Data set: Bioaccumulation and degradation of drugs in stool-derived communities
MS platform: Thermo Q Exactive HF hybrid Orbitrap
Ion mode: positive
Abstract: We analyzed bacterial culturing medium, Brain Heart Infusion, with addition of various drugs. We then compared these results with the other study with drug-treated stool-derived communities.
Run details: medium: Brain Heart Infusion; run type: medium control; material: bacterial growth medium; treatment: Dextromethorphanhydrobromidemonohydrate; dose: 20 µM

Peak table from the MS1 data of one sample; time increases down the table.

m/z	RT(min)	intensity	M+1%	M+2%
273.1918	2.27	2.7e6	-	-
196.0968	2.27	2.4e6	-	-
287.1715	2.27	1.6e6	-	-
210.1006	2.27	1.4e6	-	-
253.0298	2.27	1.3e6	-	-
199.0714	2.27	1.1e6	-	-
417.2163	2.27	9.7e5	-	-
257.1498	2.27	7.3e5	-	-
201.1235	2.27	6.7e5	-	-
110.0716	2.27	5.9e5	-	-
256.1296	2.27	5.8e5	-	-
368.2181	2.27	4.4e5	-	-
302.5202	2.27	3.8e5	-	-
229.0642	2.27	3.9e6	-	-
260.1429	2.27	3.5e6	15	-
408.2241	2.27	1.8e6	-	-
213.1596	2.27	4.9e5	-	-
91.0543	2.27	4.8e5	-	-
499.1989	2.28	3.6e6	30	-
112.8959	2.28	3.5e6	-	-
84.0812	2.28	2.8e6	-	-
515.1941	2.28	1.6e6	-	-
269.1260	2.28	1.3e6	-	-
477.2376	2.28	1.3e6	-	-
96.3098	2.28	1.2e6	-	-
215.1390	2.28	1.1e6	-	-
272.1606	2.28	8.1e5	-	-
211.1444	2.28	5.3e5	-	-
144.0809	2.28	3.1e6	-	-
146.0601	2.28	3.0e6	-	-
553.3344	2.28	2.2e6	-	-
591.2902	2.28	2.1e6	-	-
145.1084	2.28	2.1e6	-	-
409.1872	2.28	1.5e6	-	-
354.9416	2.28	1.1e6	-	-
96.3117	2.28	8.0e5	-	-
359.2288	2.28	7.8e5	-	-
210.1285	2.29	3.8e6	-	-
91.0546	2.29	2.6e6	-	-
159.0918	2.29	2.6e6	-	-
353.1375	2.29	1.9e6	-	-
190.0862	2.29	1.6e6	-	-
206.0947	2.29	1.4e6	-	-
207.1128	2.29	1.4e6	-	-
114.8930	2.29	1.3e6	-	-
315.9307	2.29	1.2e6	-	-
192.0957	2.29	1.1e6	-	-
545.1174	2.29	9.6e5	-	-
320.1717	2.29	6.0e5	-	-
314.2072	2.29	5.8e5	-	-
148.0757	2.29	5.4e5	-	-
457.1964	2.30	2.8e6	-	-
484.0440	2.30	2.6e6	-	-
130.0652	2.30	2.4e6	-	-
648.0676	2.30	2.1e6	-	-
315.1816	2.30	1.8e6	-	-
112.0508	2.30	1.4e6	-	-
602.3658	2.30	9.9e5	-	-
93.0702	2.30	8.9e5	-	-
60.4989	2.30	8.4e5	-	-
317.9280	2.30	6.5e5	-	-
282.0487	2.30	3.4e6	-	-
252.0456	2.30	2.2e6	-	-
244.0930	2.30	2.1e6	-	-
124.9227	2.30	1.8e6	-	-
404.1347	2.30	1.6e6	-	-
437.2161	2.30	1.4e6	-	-
146.1652	2.30	1.4e6	-	-
201.0887	2.30	1.1e6	-	-
254.2364	2.30	9.9e5	-	-
117.1024	2.30	9.6e5	-	-
537.1548	2.30	8.3e5	-	-
370.1741	2.30	8.0e5	-	-
79.9901	2.30	7.4e5	-	-
409.9208	2.31	3.7e6	-	-
206.8859	2.31	3.1e6	-	-
411.0485	2.31	3.1e6	-	-
292.8453	2.31	1.6e6	-	-
114.0915	2.31	1.6e6	-	-
471.2005	2.31	1.6e6	-	-
331.1168	2.31	1.4e6	-	-
302.1500	2.31	1.3e6	-	-
411.9191	2.31	9.3e5	-	-
290.8473	2.32	4.1e6	-	-
433.2447	2.32	2.1e6	-	-
465.1749	2.32	1.8e6	-	-
293.1130	2.32	1.0e6	-	-
249.1267	2.32	9.0e5	-	-
375.9364	2.32	4.6e6	-	-
377.0642	2.32	4.5e6	-	-
173.1286	2.32	2.9e6	-	-
461.0257	2.32	2.0e6	-	-
459.8977	2.32	1.8e6	-	-
87.0939	2.32	1.7e6	-	-
345.1843	2.32	1.5e6	-	-
544.9865	2.32	1.2e6	-	-
377.9344	2.32	1.1e6	-	-
543.8587	2.32	1.1e6	-	-
379.0624	2.32	1.0e6	-	-
587.3190	2.32	7.0e5	-	-
75.0322	2.32	6.9e5	-	-
378.1194	2.32	6.7e5	-	-
625.2742	2.32	5.0e5	-	-
265.1118	2.33	4.3e6	15	-
427.2189	2.33	1.8e6	-	-
301.0950	2.33	1.3e6	-	-
469.1884	2.33	8.6e5	-	-
728.4079	2.33	7.2e5	-	-
280.8185	2.33	5.1e5	-	-
132.5279	2.34	2.4e6	-	-
431.2320	2.34	1.9e6	-	-
195.1604	2.34	1.6e6	-	-
554.3375	2.34	7.0e5	-	-
209.1285	2.34	3.8e6	-	-
524.3079	2.34	2.3e6	-	-
305.0664	2.34	1.9e6	-	-
242.1613	2.34	1.8e6	-	-
332.2181	2.34	1.6e6	-	-
227.1521	2.34	1.2e6	-	-
548.3067	2.34	1.0e6	-	-
333.1210	2.34	4.7e5	-	-
295.1653	2.35	3.0e6	-	-
300.0415	2.35	1.8e6	-	-
618.2593	2.35	1.4e6	-	-
359.2289	2.35	1.3e6	-	-
292.1653	2.35	1.1e6	-	-
391.2073	2.35	8.7e5	-	-
607.3813	2.35	7.1e5	-	-
128.0709	2.35	6.5e5	-	-
104.1073	2.35	5.1e5	-	-
330.1659	2.36	3.6e6	-	-
203.2231	2.36	2.8e6	-	-
196.0969	2.36	2.0e6	-	-
550.7924	2.36	1.6e6	-	-
360.1916	2.36	1.5e6	-	-
230.1518	2.36	1.3e6	-	-
227.1390	2.36	1.2e6	-	-
102.1280	2.36	1.1e6	-	-
384.1895	2.36	9.8e5	-	-
370.1739	2.36	8.4e5	-	-
70.0661	2.36	7.7e5	-	-
569.7703	2.36	7.7e5	-	-
171.1129	2.36	6.3e5	-	-
626.3076	2.36	6.2e5	-	-
656.2146	2.36	6.1e5	-	-
202.1226	2.36	5.0e5	-	-
233.0435	2.36	1.8e6	-	-
368.1219	2.36	1.5e6	-	-
631.3446	2.36	1.3e6	-	-
711.3610	2.36	1.3e6	83	-
239.1138	2.36	1.3e6	-	-
588.3501	2.36	1.2e6	-	-
397.1848	2.36	8.4e5	-	-
213.1235	2.36	8.3e5	-	-
765.4858	2.36	8.0e5	-	-
600.2457	2.36	7.5e5	-	-
235.1190	2.36	5.5e5	-	-
340.1634	2.37	4.7e6	17	-
360.1320	2.37	3.5e6	-	-
144.1019	2.37	3.2e6	-	-
182.0812	2.37	3.1e6	-	-
461.2606	2.37	2.1e6	-	-
212.1393	2.37	2.0e6	-	-
160.0969	2.37	1.6e6	-	-
356.1584	2.37	1.6e6	-	-
270.1561	2.37	1.5e6	-	-
838.4457	2.38	4.1e6	45	-
318.2023	2.38	2.2e6	-	-
358.1198	2.38	2.0e6	-	-
399.2602	2.38	1.8e6	-	-
547.2975	2.38	1.2e6	-	-
132.1193	2.38	1.1e6	-	-
479.2978	2.38	9.3e5	-	-
80.0499	2.38	8.3e5	-	-
366.2022	2.38	8.0e5	-	-
313.1277	2.38	4.5e6	-	-
275.1714	2.38	4.2e6	-	-
326.2074	2.38	4.2e6	-	-
320.1638	2.38	4.1e6	-	-
329.1820	2.38	4.0e6	-	-
346.2343	2.38	3.7e6	-	-
617.3293	2.38	2.0e6	-	-
591.2543	2.38	1.7e6	-	-
286.1397	2.38	1.4e6	-	-
199.1080	2.38	1.4e6	-	-
249.1268	2.39	4.4e6	-	-
553.2980	2.39	4.1e6	-	-
257.1475	2.39	2.7e6	-	-
821.4398	2.39	2.1e6	-	-
221.0921	2.39	1.8e6	-	-
378.2026	2.39	8.3e5	-	-
140.0682	2.40	1.7e6	-	-
443.2864	2.40	3.9e6	-	-
118.4490	2.40	3.4e6	-	-
236.1625	2.40	1.9e6	-	-
198.1237	2.40	1.3e6	-	-
62.0606	2.42	4.2e6	-	-
97.0764	2.42	1.9e6	-	-
527.3185	2.42	1.4e6	-	-
292.1655	2.42	4.6e6	-	-
326.1478	2.42	3.5e6	-	-
181.0971	2.42	3.0e6	-	-
600.2462	2.42	2.9e6	-	-
70.0656	2.42	2.5e6	-	-
614.3062	2.42	2.4e6	-	-
300.1920	2.42	2.3e6	-	-
64.0381	2.42	1.2e6	-	-
371.1927	2.42	1.2e6	-	-
208.1809	2.43	4.2e6	-	-
805.3911	2.43	2.5e6	-	-
673.2955	2.43	2.1e6	-	-
243.1088	2.43	1.3e6	-	-
399.2604	2.43	1.1e6	-	-
747.3378	2.44	2.9e6	-	-
146.0812	2.44	2.2e6	-	-
518.2646	2.44	2.2e6	-	-
224.1394	2.44	1.9e6	-	-
510.3293	2.44	1.4e6	-	-
389.2396	2.44	1.4e6	-	-
450.2449	2.44	1.4e6	-	-
814.4555	2.44	1.3e6	-	-
254.1612	2.44	1.3e6	-	-
486.2927	2.44	1.1e6	-	-
145.0973	2.44	1.1e6	-	-
610.3553	2.44	8.5e5	-	-
415.2553	2.44	8.1e5	-	-
736.4297	2.44	7.9e5	-	-
166.0534	2.44	7.8e5	-	-
148.0426	2.44	7.5e5	-	-
213.1234	2.44	4.4e6	18	-
102.0553	2.44	4.1e6	-	-
151.0580	2.44	3.8e6	-	-
276.1344	2.44	3.0e6	-	-
553.3345	2.44	2.5e6	50	-
417.2133	2.44	1.7e6	-	-
141.0819	2.44	1.7e6	-	-
87.0267	2.44	1.4e6	-	-
61.0113	2.44	1.2e6	-	-
314.2074	2.44	9.2e5	-	-
157.1022	2.44	8.9e5	-	-
447.2270	2.44	6.3e5	-	-
112.1033	2.44	6.2e5	-	-
150.5748	2.44	6.0e5	-	-
172.1080	2.44	5.0e5	-	-
506.2288	2.44	4.9e5	-	-
195.1605	2.45	2.4e6	-	-
221.0921	2.45	2.0e6	-	-
242.1137	2.45	1.6e6	-	-
796.3640	2.45	1.5e6	-	-
306.1473	2.45	1.5e6	-	-
126.1027	2.45	1.3e6	-	-
357.1771	2.45	1.2e6	-	-
241.1547	2.45	7.3e5	-	-
795.4254	2.45	6.6e5	-	-
444.2822	2.45	5.4e5	-	-
171.1491	2.45	5.0e5	-	-
300.2024	2.45	4.9e5	-	-
370.1738	2.45	4.1e5	-	-
675.4188	2.45	3.6e5	-	-
157.0972	2.46	1.4e6	-	-
429.2707	2.46	1.1e6	-	-
352.1866	2.46	7.0e5	-	-
185.0920	2.46	6.7e5	-	-
120.0657	2.46	6.5e5	-	-
391.2078	2.46	5.7e5	-	-
368.2295	2.46	5.6e5	-	-
199.1078	2.46	5.5e5	-	-
114.0664	2.46	5.4e5	-	-
382.2449	2.46	5.4e5	-	-
84.2664	2.46	4.9e5	-	-
377.1917	2.46	4.2e5	-	-
295.1765	2.46	4.0e5	-	-
393.2129	2.46	4.0e5	-	-
303.1553	2.46	3.9e5	-	-
456.2818	2.46	3.6e5	-	-
769.4825	2.46	3.5e5	-	-
72.4882	2.46	2.3e6	-	-
357.2132	2.46	1.7e6	15	-
652.9045	2.46	1.7e6	-	-
72.4895	2.46	1.4e6	-	-
274.1761	2.46	1.3e6	-	-
155.0814	2.46	1.2e6	-	-
163.0978	2.46	9.9e5	-	-
326.7052	2.46	9.2e5	-	-
365.1919	2.46	9.2e5	-	-
163.1022	2.46	7.2e5	-	-
359.2291	2.46	6.6e5	-	-
72.5997	2.46	6.5e5	-	-
201.1234	2.46	6.4e5	-	-
263.1714	2.46	6.3e5	-	-
130.0500	2.46	5.5e5	-	-
182.9852	2.46	5.1e5	-	-
229.1184	2.46	4.7e5	-	-
72.6009	2.46	4.1e5	-	-
375.2124	2.46	3.9e5	-	-
289.1177	2.46	3.8e5	-	-
540.3085	2.46	3.7e5	-	-
378.2024	2.47	3.8e6	20	-
86.0604	2.47	2.1e6	-	-
330.2024	2.47	1.8e6	18	-
270.1560	2.47	1.8e6	-	-
472.2767	2.47	1.8e6	-	-
103.0869	2.47	1.2e6	-	-
289.1393	2.47	9.8e5	-	-
84.0812	2.47	9.5e5	-	-
218.1025	2.47	6.5e5	-	-
254.1136	2.47	5.5e5	-	-
176.0917	2.47	5.4e5	-	-
525.3035	2.47	4.4e5	-	-
385.2080	2.47	4.3e5	-	-
350.1728	2.47	3.9e5	-	-
118.5973	2.47	3.7e5	-	-
411.2602	2.48	4.3e6	20	-
286.1761	2.48	3.5e6	13	-
130.0864	2.48	2.9e6	9	-
181.0972	2.48	2.5e6	11	-
546.2924	2.48	1.9e6	29	-
449.2395	2.48	1.6e6	-	-
373.2446	2.48	1.4e6	18	-
245.1497	2.48	1.4e6	-	-
187.1077	2.48	1.4e6	-	-
367.1500	2.48	1.3e6	-	-
470.2977	2.48	1.2e6	-	-
141.0659	2.48	1.1e6	-	-
698.4082	2.48	1.1e6	33	-
158.0812	2.48	9.0e5	-	-
446.2608	2.48	6.4e5	-	-
397.2447	2.48	5.3e5	-	-
147.0896	2.48	5.2e5	-	-
723.4405	2.48	5.1e5	-	-
226.0822	2.48	4.5e5	-	-
402.2349	2.48	4.0e5	-	-
226.1186	2.48	3.9e5	-	-
238.1074	2.48	3.6e5	-	-
312.1916	2.48	3.5e5	-	-
659.3399	2.49	4.0e6	35	7
686.3985	2.49	3.9e6	37	9
780.3899	2.49	2.2e6	47	13
245.1608	2.49	2.2e6	8	-
681.3219	2.49	2.0e6	36	-
245.1244	2.49	1.4e6	-	-
354.2000	2.49	1.4e6	-	-
262.1187	2.49	1.3e6	-	-
568.2744	2.49	1.1e6	-	-
310.1739	2.49	1.1e6	-	-
183.1128	2.49	1.1e6	-	-
122.0636	2.49	1.0e6	-	-
224.1757	2.49	9.0e5	-	-
158.0271	2.49	8.0e5	-	-
720.3906	2.49	7.1e5	-	-
156.0768	2.49	6.6e5	-	-
620.2731	2.49	6.6e5	39	-
105.0371	2.49	6.4e5	-	-
88.1125	2.49	6.1e5	-	-
296.1586	2.49	6.1e5	-	-
74.9306	2.49	5.3e5	-	-
380.1928	2.49	4.3e5	-	-
322.1744	2.49	4.3e5	-	-
270.1812	2.49	4.0e5	-	-
316.1502	2.49	3.9e5	-	-
407.2271	2.49	3.8e5	-	-
251.1376	2.49	3.6e5	-	-
225.1211	2.49	4.4e6	-	-
551.2997	2.49	1.6e6	67	-
708.3805	2.49	1.6e6	35	-
573.2818	2.49	1.5e6	56	-
328.1391	2.49	1.2e6	17	-
89.0713	2.49	1.2e6	-	-
562.2907	2.49	9.5e5	19	-
181.0583	2.49	9.4e5	-	-
588.3031	2.49	6.4e5	-	-
134.1126	2.49	6.3e5	-	-
275.0615	2.49	4.5e5	-	-
136.0618	2.49	3.8e5	-	-
120.0809	2.50	2.3e6	-	-
243.1340	2.50	1.8e6	13	-
222.1212	2.50	1.3e6	-	-
194.0222	2.50	4.1e5	-	-
247.1030	2.51	1.8e6	-	-
525.2667	2.51	1.4e6	-	-
124.0870	2.51	1.4e6	-	-
547.2489	2.51	1.3e6	30	-
315.0902	2.51	1.1e6	-	-
350.1211	2.51	9.2e5	-	-
259.1030	2.51	7.7e5	-	-
165.0135	2.51	7.0e5	-	-
383.0777	2.51	6.8e5	-	-
245.0897	2.51	6.7e5	-	-
569.2306	2.51	5.5e5	-	-
201.0870	2.51	5.4e5	-	-
838.8373	2.51	5.1e5	-	-
798.3491	2.51	4.9e5	-	-
675.2627	2.51	4.3e5	89	-
372.1029	2.51	3.9e5	-	-
709.2554	2.51	3.8e5	-	-
725.2858	2.51	3.7e5	-	-
403.0466	2.51	3.6e5	-	-
245.0509	2.51	3.0e6	10	-
294.0324	2.51	2.2e6	-	-
313.0382	2.51	2.2e6	-	-
